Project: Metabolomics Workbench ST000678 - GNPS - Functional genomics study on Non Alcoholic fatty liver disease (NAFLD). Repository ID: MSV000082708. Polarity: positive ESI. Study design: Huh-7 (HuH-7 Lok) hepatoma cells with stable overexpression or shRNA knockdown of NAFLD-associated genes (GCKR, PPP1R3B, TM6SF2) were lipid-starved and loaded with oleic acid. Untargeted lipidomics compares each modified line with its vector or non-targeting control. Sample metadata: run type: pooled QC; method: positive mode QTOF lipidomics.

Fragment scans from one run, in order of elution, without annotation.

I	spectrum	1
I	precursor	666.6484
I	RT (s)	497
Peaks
59.062 | 5
337.275 | 6
369.330 | 6
369.354 | 3
448.395 | 3
609.377 | 3
610.395 | 4
617.591 | 3
629.577 | 3
631.562 | 52
648.621 | 12
648.643 | 6
649.544 | 5
666.644 | 100

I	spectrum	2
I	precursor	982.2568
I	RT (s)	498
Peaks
223.060 | 1
267.000 | 2
281.050 | 4
297.081 | 1
341.018 | 5
355.069 | 15
371.101 | 16
415.039 | 1
429.086 | 8
445.118 | 11
503.104 | 1
519.134 | 2
979.116 | 1
982.254 | 100

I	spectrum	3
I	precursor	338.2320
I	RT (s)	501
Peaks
59.062 | 100
60.059 | 5
60.066 | 11
60.082 | 21
149.023 | 6
149.136 | 4
156.102 | 8
255.164 | 15
279.105 | 5
279.151 | 8
296.187 | 5
321.263 | 8
321.320 | 4
321.334 | 8

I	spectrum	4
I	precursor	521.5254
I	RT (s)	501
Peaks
57.072 | 2
205.192 | 9
207.041 | 2
281.052 | 10
283.044 | 6
439.453 | 3
479.482 | 8
504.310 | 8
521.529 | 100

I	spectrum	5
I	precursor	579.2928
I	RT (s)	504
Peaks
301.140 | 100
579.288 | 18

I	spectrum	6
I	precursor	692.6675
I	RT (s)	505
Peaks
59.063 | 3
301.140 | 31
302.144 | 26
369.344 | 4
369.358 | 5
413.267 | 62
414.269 | 100
577.506 | 5
643.581 | 6
657.618 | 6
674.653 | 9
675.485 | 7
675.561 | 7
675.674 | 9

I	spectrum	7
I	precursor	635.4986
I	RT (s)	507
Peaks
231.139 | 1
247.199 | 2
252.277 | 3
262.248 | 5
263.261 | 4
264.256 | 3
264.274 | 3
283.263 | 3
543.560 | 2
607.530 | 3
617.581 | 3
617.614 | 25
618.427 | 6
635.492 | 100

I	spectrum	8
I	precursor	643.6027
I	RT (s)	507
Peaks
313.277 | 5
314.274 | 5
339.285 | 8
340.291 | 11
341.297 | 15
342.306 | 18
343.306 | 16
365.219 | 5
370.331 | 4
384.326 | 4
607.541 | 7
607.572 | 3
608.565 | 100
626.557 | 7

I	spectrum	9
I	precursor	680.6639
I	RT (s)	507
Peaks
59.063 | 8
381.300 | 9
383.316 | 9
439.200 | 4
463.379 | 5
491.413 | 4
495.267 | 19
519.439 | 5
551.328 | 23
575.504 | 2
603.534 | 3
607.393 | 33
663.455 | 100
680.667 | 73

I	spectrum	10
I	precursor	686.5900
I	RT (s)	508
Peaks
149.023 | 37
167.033 | 10
205.086 | 11
279.157 | 33
341.023 | 12
355.072 | 12
369.346 | 12
385.329 | 6
391.284 | 100
430.333 | 13
579.546 | 11
628.625 | 6
635.387 | 10
651.545 | 28

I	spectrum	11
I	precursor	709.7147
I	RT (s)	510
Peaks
59.064 | 1
88.113 | 23
428.363 | 1
431.248 | 1
552.343 | 1
586.585 | 2
604.605 | 16
608.390 | 4
622.605 | 2
622.626 | 4
664.429 | 1
664.456 | 5
707.468 | 1
709.717 | 100

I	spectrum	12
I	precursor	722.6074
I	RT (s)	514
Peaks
59.062 | 2
147.117 | 2
161.130 | 3
243.211 | 2
287.275 | 2
301.216 | 5
319.228 | 8
369.352 | 100
663.455 | 2
687.571 | 10
687.604 | 2
704.623 | 1
705.501 | 4
722.602 | 74

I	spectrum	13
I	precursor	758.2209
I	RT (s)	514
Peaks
147.065 | 3
207.032 | 2
221.084 | 6
266.999 | 1
281.051 | 26
295.102 | 2
326.966 | 2
341.018 | 12
355.070 | 9
415.037 | 9
429.089 | 15
503.108 | 23
741.197 | 1
758.221 | 100

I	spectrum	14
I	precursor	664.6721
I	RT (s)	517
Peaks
279.286 | 16
370.359 | 16
384.147 | 12
440.211 | 15
495.262 | 26
496.269 | 67
551.319 | 18
552.330 | 58
607.388 | 16
608.391 | 78
629.559 | 13
646.640 | 96
647.649 | 15
664.664 | 100

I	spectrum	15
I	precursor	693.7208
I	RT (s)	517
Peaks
88.112 | 38
301.133 | 13
340.292 | 18
396.347 | 12
413.253 | 17
414.276 | 66
415.269 | 40
579.547 | 12
630.613 | 19
658.576 | 77
658.628 | 20
676.605 | 24
676.690 | 23
693.712 | 100

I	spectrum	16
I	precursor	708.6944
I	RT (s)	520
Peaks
59.064 | 8
381.357 | 10
412.340 | 9
495.262 | 21
551.327 | 12
593.534 | 32
607.369 | 18
607.390 | 13
641.634 | 9
663.451 | 35
673.630 | 12
673.667 | 10
691.646 | 21
708.685 | 100

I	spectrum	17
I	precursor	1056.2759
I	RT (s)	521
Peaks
223.063 | 1
266.998 | 1
281.051 | 3
297.080 | 1
341.016 | 3
355.069 | 11
371.100 | 14
429.087 | 6
445.114 | 11
503.105 | 2
519.137 | 2
593.154 | 1
1056.275 | 100

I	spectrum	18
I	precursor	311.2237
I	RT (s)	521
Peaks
93.070 | 4
121.065 | 4
164.116 | 5
191.026 | 5
193.120 | 4
221.114 | 4
265.221 | 6
269.162 | 4
269.191 | 6
275.209 | 17
277.175 | 12
293.214 | 100
294.197 | 5
311.227 | 52

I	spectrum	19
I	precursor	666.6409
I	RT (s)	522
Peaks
252.264 | 5
264.265 | 19
282.277 | 4
610.418 | 4
617.599 | 4
618.607 | 3
618.633 | 5
630.612 | 28
631.565 | 23
631.598 | 8
648.623 | 100
649.624 | 7
658.610 | 6
666.637 | 56

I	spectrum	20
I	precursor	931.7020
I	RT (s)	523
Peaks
491.381 | 11
494.391 | 12
601.522 | 26
602.522 | 43
613.472 | 14
614.488 | 34
615.501 | 11
616.497 | 29
632.468 | 19
774.646 | 14
796.652 | 14
814.663 | 12
878.742 | 20
896.737 | 100

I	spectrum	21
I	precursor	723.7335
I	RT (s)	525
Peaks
88.113 | 4
161.130 | 5
369.349 | 75
370.352 | 100
495.258 | 3
551.332 | 3
607.385 | 9
618.635 | 4
663.418 | 3
663.458 | 21
688.565 | 10
706.506 | 9
706.595 | 8
723.723 | 25

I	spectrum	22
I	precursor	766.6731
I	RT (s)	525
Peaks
88.112 | 100
102.129 | 8
291.237 | 9
308.295 | 39
361.270 | 16
361.294 | 6
577.509 | 13
579.533 | 9
581.543 | 21
706.453 | 12
733.574 | 15
733.605 | 12
748.514 | 7
749.499 | 13

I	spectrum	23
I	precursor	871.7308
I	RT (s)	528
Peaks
184.067 | 3
277.220 | 3
577.522 | 16
587.457 | 2
589.465 | 2
589.484 | 16
615.499 | 36
701.540 | 2
747.606 | 6
789.582 | 2
853.738 | 9
854.695 | 4
854.732 | 4
871.740 | 100

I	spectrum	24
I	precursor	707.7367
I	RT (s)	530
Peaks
59.065 | 38
88.114 | 93
317.108 | 34
338.280 | 7
367.342 | 29
427.379 | 24
429.380 | 43
491.385 | 25
491.427 | 17
630.559 | 29
672.601 | 69
689.621 | 100
690.671 | 80

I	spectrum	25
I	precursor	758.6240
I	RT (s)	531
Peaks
184.073 | 100
281.049 | 24
341.020 | 20
355.066 | 14
429.085 | 20
437.365 | 14
461.359 | 33
463.381 | 13
503.101 | 13
503.120 | 12
599.503 | 90
673.630 | 14
741.593 | 30
756.185 | 15

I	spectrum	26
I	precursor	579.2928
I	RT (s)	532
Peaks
301.141 | 100
579.292 | 19

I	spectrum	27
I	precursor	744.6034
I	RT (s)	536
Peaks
147.120 | 25
197.076 | 6
337.251 | 8
369.336 | 13
369.355 | 30
471.343 | 29
473.363 | 24
499.375 | 10
521.460 | 100
603.501 | 17
603.546 | 51
686.442 | 47
727.567 | 24
727.698 | 18

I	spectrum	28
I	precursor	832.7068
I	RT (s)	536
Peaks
184.072 | 10
355.074 | 6
369.348 | 12
533.436 | 4
559.414 | 3
575.514 | 3
601.495 | 4
772.572 | 3
772.611 | 6
773.474 | 4
815.599 | 5
815.664 | 11
815.751 | 4
832.705 | 100

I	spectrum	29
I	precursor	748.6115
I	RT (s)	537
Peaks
369.341 | 1
369.359 | 4
432.349 | 23
450.356 | 1
492.379 | 4
688.435 | 1
689.420 | 2
713.648 | 1
730.557 | 1
731.555 | 2
731.670 | 4
731.718 | 1
731.739 | 1
748.615 | 100

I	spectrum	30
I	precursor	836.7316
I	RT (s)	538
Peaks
184.074 | 5
261.223 | 6
356.076 | 8
357.064 | 12
521.439 | 5
523.466 | 17
545.450 | 7
549.479 | 5
573.492 | 7
591.487 | 7
672.628 | 6
783.669 | 5
801.700 | 48
836.725 | 100

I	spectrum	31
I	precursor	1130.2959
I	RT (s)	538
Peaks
266.999 | 1
281.051 | 3
297.081 | 1
341.017 | 3
355.068 | 10
371.100 | 15
415.032 | 1
429.087 | 7
445.120 | 10
503.108 | 2
519.137 | 2
1130.294 | 100

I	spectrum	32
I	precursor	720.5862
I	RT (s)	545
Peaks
147.114 | 3
189.163 | 3
243.212 | 4
317.218 | 3
337.269 | 4
369.350 | 99
579.542 | 9
685.587 | 6
685.659 | 6
703.550 | 6
703.569 | 15
703.616 | 4
703.704 | 8
720.593 | 100

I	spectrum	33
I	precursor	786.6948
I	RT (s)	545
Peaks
88.114 | 11
184.072 | 41
263.239 | 4
440.380 | 4
489.392 | 100
491.412 | 51
543.431 | 5
597.484 | 56
599.504 | 30
699.599 | 12
751.630 | 6
769.544 | 3
769.635 | 43

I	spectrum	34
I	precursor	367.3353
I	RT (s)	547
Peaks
81.071 | 2
88.113 | 100
89.116 | 30
109.106 | 1
133.101 | 2
145.101 | 5
147.115 | 2
159.117 | 4
199.153 | 2
219.213 | 2
247.241 | 3
287.276 | 2
322.314 | 7
367.336 | 60

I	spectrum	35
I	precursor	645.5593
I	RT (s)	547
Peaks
135.118 | 2
147.118 | 2
149.133 | 2
161.134 | 4
175.147 | 2
233.224 | 2
243.209 | 5
259.238 | 2
273.257 | 2
277.218 | 6
367.333 | 13
369.352 | 100
627.607 | 2
645.559 | 99

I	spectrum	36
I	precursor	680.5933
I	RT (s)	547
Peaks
277.218 | 1
367.333 | 3
369.350 | 21
439.202 | 4
495.263 | 16
551.326 | 20
607.385 | 30
645.559 | 8
662.668 | 1
663.452 | 100

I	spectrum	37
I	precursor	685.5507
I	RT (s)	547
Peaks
317.210 | 13
369.350 | 17
384.318 | 4
411.346 | 41
412.349 | 50
439.378 | 34
440.382 | 65
467.407 | 48
468.412 | 100
495.441 | 17
496.442 | 43
523.473 | 7
524.472 | 27
552.503 | 3

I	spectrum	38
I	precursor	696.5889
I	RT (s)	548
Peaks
147.115 | 2
175.149 | 1
203.185 | 1
293.207 | 3
311.223 | 5
369.351 | 50
370.352 | 12
371.355 | 1
581.542 | 12
661.577 | 2
678.664 | 2
679.578 | 4
679.627 | 2
696.585 | 100

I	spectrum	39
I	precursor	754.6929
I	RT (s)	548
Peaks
88.113 | 17
481.405 | 3
495.438 | 6
523.460 | 12
523.479 | 8
551.498 | 12
551.534 | 3
577.528 | 3
673.664 | 2
713.396 | 1
737.612 | 2
737.627 | 3
737.700 | 2
754.684 | 100

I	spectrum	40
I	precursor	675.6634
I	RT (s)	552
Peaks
360.352 | 25
640.627 | 100
658.640 | 3
675.667 | 12

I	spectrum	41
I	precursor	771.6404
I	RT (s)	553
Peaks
59.061 | 10
352.214 | 50
360.350 | 15
431.284 | 44
640.627 | 52
689.570 | 17
706.465 | 19
709.552 | 14
711.559 | 100
713.576 | 17
736.489 | 12
753.583 | 26
753.715 | 10
754.534 | 12

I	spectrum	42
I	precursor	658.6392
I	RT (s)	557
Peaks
360.351 | 13
638.591 | 1
640.626 | 100
658.643 | 16

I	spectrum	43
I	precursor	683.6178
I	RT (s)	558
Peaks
135.116 | 1
161.132 | 2
279.232 | 2
280.236 | 2
315.191 | 3
367.335 | 17
368.338 | 20
369.350 | 51
370.355 | 70
648.578 | 40
665.614 | 3
666.458 | 3
666.487 | 1
683.625 | 100

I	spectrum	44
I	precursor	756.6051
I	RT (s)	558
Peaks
184.076 | 1
262.248 | 1
264.262 | 1
337.241 | 18
338.242 | 1
360.347 | 1
369.349 | 1
397.284 | 2
416.316 | 1
603.530 | 1
687.563 | 3
696.585 | 31
739.739 | 2
756.607 | 100

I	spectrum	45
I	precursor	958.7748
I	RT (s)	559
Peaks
88.113 | 18
301.141 | 29
603.534 | 9
605.551 | 36
631.570 | 7
639.479 | 9
639.510 | 8
659.523 | 16
663.448 | 9
680.614 | 100
905.748 | 11
923.754 | 12
923.782 | 31
940.810 | 11

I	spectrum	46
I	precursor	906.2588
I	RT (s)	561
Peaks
207.032 | 2
221.084 | 6
266.999 | 1
281.051 | 7
295.103 | 2
341.018 | 8
355.070 | 20
400.986 | 1
415.038 | 2
429.089 | 30
503.107 | 3
651.143 | 1
889.229 | 3
906.257 | 100

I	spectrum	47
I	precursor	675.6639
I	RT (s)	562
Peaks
360.350 | 15
640.628 | 100
658.640 | 2
675.659 | 16

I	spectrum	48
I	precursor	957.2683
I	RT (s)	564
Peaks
59.064 | 2
69.044 | 5
265.200 | 1
655.491 | 1
897.574 | 1
897.691 | 2
897.715 | 1
913.539 | 2
921.738 | 3
921.759 | 3
957.268 | 100

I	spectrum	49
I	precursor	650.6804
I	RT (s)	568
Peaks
264.264 | 2
268.298 | 3
282.319 | 10
296.333 | 4
300.326 | 5
368.388 | 4
559.597 | 3
597.610 | 1
614.612 | 2
615.627 | 4
632.669 | 29
633.619 | 4
633.648 | 21
650.678 | 100

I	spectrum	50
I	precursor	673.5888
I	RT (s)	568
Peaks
149.130 | 2
161.131 | 2
215.179 | 2
233.232 | 2
257.234 | 2
259.233 | 2
261.262 | 2
287.271 | 3
305.245 | 5
367.340 | 13
369.352 | 67
641.623 | 2
655.678 | 2
673.593 | 100

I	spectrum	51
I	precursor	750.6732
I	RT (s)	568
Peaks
88.113 | 17
451.378 | 2
453.393 | 1
463.373 | 1
477.395 | 2
479.412 | 1
491.411 | 1
493.419 | 1
521.466 | 1
549.487 | 3
563.504 | 1
575.503 | 1
750.671 | 100

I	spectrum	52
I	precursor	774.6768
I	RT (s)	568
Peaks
88.114 | 9
111.093 | 3
112.095 | 1
184.068 | 2
264.264 | 1
453.387 | 1
492.497 | 3
518.497 | 1
520.498 | 1
591.540 | 3
692.415 | 1
715.441 | 1
715.482 | 1
774.678 | 100

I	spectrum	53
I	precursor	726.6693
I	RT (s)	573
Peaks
88.115 | 3
155.146 | 1
439.372 | 4
453.391 | 14
467.410 | 25
481.426 | 26
495.444 | 5
509.455 | 25
523.466 | 2
537.487 | 17
685.451 | 2
685.482 | 1
691.667 | 1
726.661 | 100

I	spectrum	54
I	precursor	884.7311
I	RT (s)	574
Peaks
313.276 | 1
549.486 | 1
573.485 | 25
575.502 | 47
597.485 | 1
599.508 | 2
600.509 | 2
601.523 | 2
611.464 | 2
613.481 | 1
625.518 | 3
849.697 | 1
867.707 | 14
884.741 | 100

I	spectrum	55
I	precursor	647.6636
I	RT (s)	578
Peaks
57.074 | 17
291.116 | 31
347.186 | 11
441.285 | 84
591.384 | 30
615.600 | 46
629.622 | 100
629.670 | 8
630.658 | 8

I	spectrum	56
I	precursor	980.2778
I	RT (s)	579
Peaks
147.065 | 1
207.031 | 2
221.083 | 5
281.050 | 11
295.102 | 2
341.017 | 6
355.069 | 12
369.120 | 1
415.036 | 3
429.088 | 18
503.106 | 15
963.247 | 3
977.142 | 1
980.275 | 100

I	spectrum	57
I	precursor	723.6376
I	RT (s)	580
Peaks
59.062 | 2
495.262 | 1
551.326 | 2
607.383 | 5
608.537 | 1
663.453 | 13
670.702 | 1
674.666 | 1
706.503 | 1
706.668 | 1
706.711 | 1
721.276 | 1
721.308 | 1
723.633 | 100

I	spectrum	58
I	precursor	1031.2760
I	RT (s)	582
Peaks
69.046 | 5
371.095 | 1
684.265 | 2
712.305 | 1
847.645 | 1
901.723 | 2
936.541 | 3
936.582 | 9
966.591 | 3
995.669 | 1
996.636 | 4
1014.635 | 1
1014.669 | 2
1031.284 | 100

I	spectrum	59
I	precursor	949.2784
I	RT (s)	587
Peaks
59.062 | 3
571.461 | 2
645.490 | 2
646.495 | 2
771.624 | 2
889.645 | 2
891.710 | 2
913.835 | 2
949.288 | 100

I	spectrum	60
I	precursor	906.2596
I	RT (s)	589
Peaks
207.031 | 1
221.081 | 3
266.998 | 1
281.047 | 3
295.103 | 1
341.016 | 4
355.070 | 12
429.086 | 15
503.111 | 1
651.142 | 1
821.664 | 2
889.220 | 1
889.259 | 1
906.257 | 100

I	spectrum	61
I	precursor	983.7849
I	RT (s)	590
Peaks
356.060 | 21
431.079 | 35
506.102 | 20
873.692 | 32
898.695 | 55
898.723 | 20
901.709 | 88
901.743 | 25
923.705 | 100
925.703 | 62
925.732 | 49
939.704 | 47
939.746 | 23
966.864 | 43

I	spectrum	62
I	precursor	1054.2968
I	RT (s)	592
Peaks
207.032 | 2
221.084 | 6
266.998 | 1
281.051 | 10
295.102 | 3
341.018 | 5
355.070 | 21
369.123 | 2
415.036 | 3
429.089 | 14
503.108 | 13
577.125 | 4
1037.272 | 6
1054.295 | 100

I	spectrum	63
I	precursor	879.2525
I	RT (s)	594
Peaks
102.132 | 8
281.051 | 25
341.006 | 16
355.060 | 37
371.096 | 30
372.107 | 14
373.097 | 10
429.085 | 36
445.118 | 17
596.459 | 10
598.494 | 10
797.652 | 100
797.687 | 50
861.763 | 8

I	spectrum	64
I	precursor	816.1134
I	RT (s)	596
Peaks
184.070 | 58
355.071 | 18
429.086 | 10
521.452 | 11
523.459 | 65
551.504 | 22
599.531 | 35
798.812 | 13
799.676 | 100

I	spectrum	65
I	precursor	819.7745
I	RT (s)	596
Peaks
519.440 | 35
520.443 | 57
521.456 | 59
522.459 | 100
524.474 | 28
545.455 | 32
546.459 | 61
548.475 | 42
573.487 | 25
574.490 | 60
576.506 | 36
601.517 | 23
602.522 | 68
802.700 | 35

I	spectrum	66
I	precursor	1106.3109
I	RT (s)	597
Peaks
69.049 | 2
357.079 | 3
875.714 | 1
1106.309 | 100

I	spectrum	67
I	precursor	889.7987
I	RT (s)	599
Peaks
88.113 | 2
313.273 | 1
575.497 | 1
576.506 | 4
577.516 | 54
578.521 | 100
589.484 | 2
590.481 | 2
602.522 | 2
604.547 | 1
615.494 | 1
616.500 | 4
854.743 | 2
872.743 | 30

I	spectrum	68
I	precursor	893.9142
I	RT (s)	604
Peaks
549.491 | 100
573.485 | 28
578.505 | 27
597.502 | 23
621.486 | 30
623.510 | 19
828.647 | 39
828.684 | 63
846.691 | 22
858.715 | 74
858.757 | 26
876.715 | 29
876.777 | 51
893.917 | 23

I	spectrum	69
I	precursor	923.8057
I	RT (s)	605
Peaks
575.500 | 15
576.502 | 41
577.508 | 66
578.511 | 39
599.500 | 26
600.506 | 45
602.518 | 13
624.505 | 17
625.510 | 58
626.518 | 88
628.538 | 15
649.509 | 12
650.515 | 17
906.757 | 100

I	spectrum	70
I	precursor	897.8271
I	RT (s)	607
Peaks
575.504 | 31
576.508 | 54
597.489 | 34
598.492 | 61
599.504 | 49
600.507 | 86
601.519 | 38
602.522 | 72
604.537 | 10
623.504 | 11
624.508 | 24
626.522 | 15
862.735 | 13
880.748 | 100

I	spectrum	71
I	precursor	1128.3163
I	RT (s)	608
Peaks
207.032 | 1
221.083 | 3
281.052 | 4
295.103 | 2
341.017 | 2
355.070 | 11
369.122 | 1
415.040 | 1
429.089 | 12
503.108 | 4
577.126 | 1
651.141 | 1
1111.290 | 4
1128.318 | 100

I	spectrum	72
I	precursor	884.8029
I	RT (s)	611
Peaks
264.268 | 11
561.487 | 13
563.501 | 46
575.501 | 19
585.483 | 44
587.502 | 90
589.516 | 91
597.485 | 49
599.501 | 56
601.519 | 18
611.504 | 17
625.515 | 20
866.828 | 100
867.741 | 87

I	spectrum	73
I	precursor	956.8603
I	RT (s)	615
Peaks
102.129 | 23
956.860 | 100

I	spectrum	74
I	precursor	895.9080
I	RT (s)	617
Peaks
88.113 | 100
551.501 | 96
575.506 | 51
578.530 | 27
597.489 | 23
598.491 | 26
599.502 | 26
623.504 | 39
827.713 | 67
830.640 | 27
860.695 | 28
878.706 | 35
878.758 | 64
879.744 | 32

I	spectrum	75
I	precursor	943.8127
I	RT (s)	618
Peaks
88.113 | 100
89.072 | 5
89.118 | 9
602.521 | 6
632.565 | 8
639.491 | 4
877.722 | 6
925.894 | 6
926.783 | 6
940.695 | 5

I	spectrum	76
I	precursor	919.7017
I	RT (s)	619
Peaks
88.113 | 33
89.072 | 1
89.117 | 4
549.492 | 1
575.497 | 2
576.502 | 2
603.530 | 3
604.538 | 6
637.641 | 2
853.722 | 1
901.857 | 1
902.797 | 2
903.742 | 2
919.711 | 100

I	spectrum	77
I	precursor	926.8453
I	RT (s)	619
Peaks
576.506 | 24
577.512 | 26
578.521 | 15
579.524 | 15
601.516 | 12
602.523 | 23
603.526 | 25
626.522 | 35
627.526 | 49
628.538 | 29
629.542 | 38
652.539 | 27
653.541 | 39
909.781 | 100

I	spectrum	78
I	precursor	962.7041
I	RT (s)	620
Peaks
589.532 | 7
641.556 | 6
663.558 | 10
665.540 | 11
675.528 | 8
828.693 | 8
880.744 | 69
903.691 | 18
904.751 | 62
944.855 | 12
944.893 | 7
945.781 | 10
945.819 | 20
962.711 | 100

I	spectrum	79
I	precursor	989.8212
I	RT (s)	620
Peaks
59.064 | 4
429.088 | 3
549.497 | 4
575.507 | 4
904.702 | 3
904.734 | 7
904.769 | 3
908.532 | 2
929.710 | 94
929.810 | 2
930.696 | 3
930.729 | 7
931.766 | 7
989.830 | 100

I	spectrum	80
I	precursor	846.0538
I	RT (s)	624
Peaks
549.459 | 100
549.481 | 83
551.512 | 100
827.772 | 41
829.759 | 41

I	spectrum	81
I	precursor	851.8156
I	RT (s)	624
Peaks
550.492 | 21
551.498 | 34
552.503 | 50
553.509 | 50
554.511 | 38
575.505 | 9
576.505 | 50
577.511 | 100
578.514 | 94
579.523 | 17
580.528 | 15
605.549 | 8
606.545 | 7
834.753 | 6

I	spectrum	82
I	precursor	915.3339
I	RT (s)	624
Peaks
609.867 | 7
610.873 | 56
611.880 | 59
612.885 | 40
613.892 | 16
614.893 | 2
912.405 | 1
915.333 | 100

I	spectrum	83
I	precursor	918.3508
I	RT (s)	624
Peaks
611.909 | 3
612.885 | 28
613.891 | 100
614.898 | 29
615.897 | 2
915.415 | 3
918.352 | 89

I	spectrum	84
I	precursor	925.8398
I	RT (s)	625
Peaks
269.226 | 8
287.237 | 11
577.516 | 16
578.522 | 25
603.535 | 58
604.538 | 100
623.502 | 12
624.506 | 26
625.518 | 19
626.521 | 38
627.533 | 13
628.537 | 25
652.538 | 16
908.777 | 54

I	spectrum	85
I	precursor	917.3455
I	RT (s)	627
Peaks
611.878 | 12
612.883 | 85
613.890 | 60
614.893 | 7
914.414 | 1
917.343 | 100

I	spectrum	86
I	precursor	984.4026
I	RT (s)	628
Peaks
88.114 | 12
102.128 | 31
223.080 | 3
281.054 | 3
282.055 | 3
341.014 | 4
343.013 | 4
355.070 | 5
357.072 | 4
430.070 | 4
431.085 | 5
505.108 | 4
601.519 | 5
984.405 | 100

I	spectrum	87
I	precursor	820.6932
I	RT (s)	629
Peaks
369.363 | 25
521.453 | 100
523.467 | 72
547.468 | 71
547.491 | 27
549.489 | 64
575.504 | 76
577.508 | 36
603.539 | 18
719.583 | 14
743.626 | 18
753.740 | 21
785.782 | 21
803.819 | 55

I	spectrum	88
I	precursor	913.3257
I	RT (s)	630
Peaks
591.532 | 9
592.537 | 4
608.860 | 16
609.865 | 18
610.874 | 17
611.876 | 12
612.882 | 6
613.892 | 4
614.629 | 2
625.516 | 3
894.860 | 10
895.865 | 6
896.770 | 4
913.317 | 100

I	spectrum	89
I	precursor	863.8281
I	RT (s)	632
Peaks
562.489 | 16
563.502 | 51
564.507 | 100
565.518 | 31
566.520 | 61
575.504 | 26
576.506 | 57
577.518 | 24
578.518 | 49
589.520 | 45
590.521 | 96
592.535 | 16
603.534 | 18
604.538 | 40

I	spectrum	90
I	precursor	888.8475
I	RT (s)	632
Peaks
263.238 | 3
265.252 | 2
575.503 | 14
577.520 | 6
587.502 | 10
589.519 | 100
591.534 | 85
601.519 | 85
603.535 | 30
615.536 | 21
617.554 | 2
853.766 | 4
871.775 | 20
885.961 | 2

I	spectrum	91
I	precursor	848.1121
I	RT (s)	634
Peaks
548.468 | 14
549.491 | 46
550.505 | 9
551.505 | 26
574.482 | 10
575.504 | 100
577.501 | 93
811.788 | 6
830.865 | 11
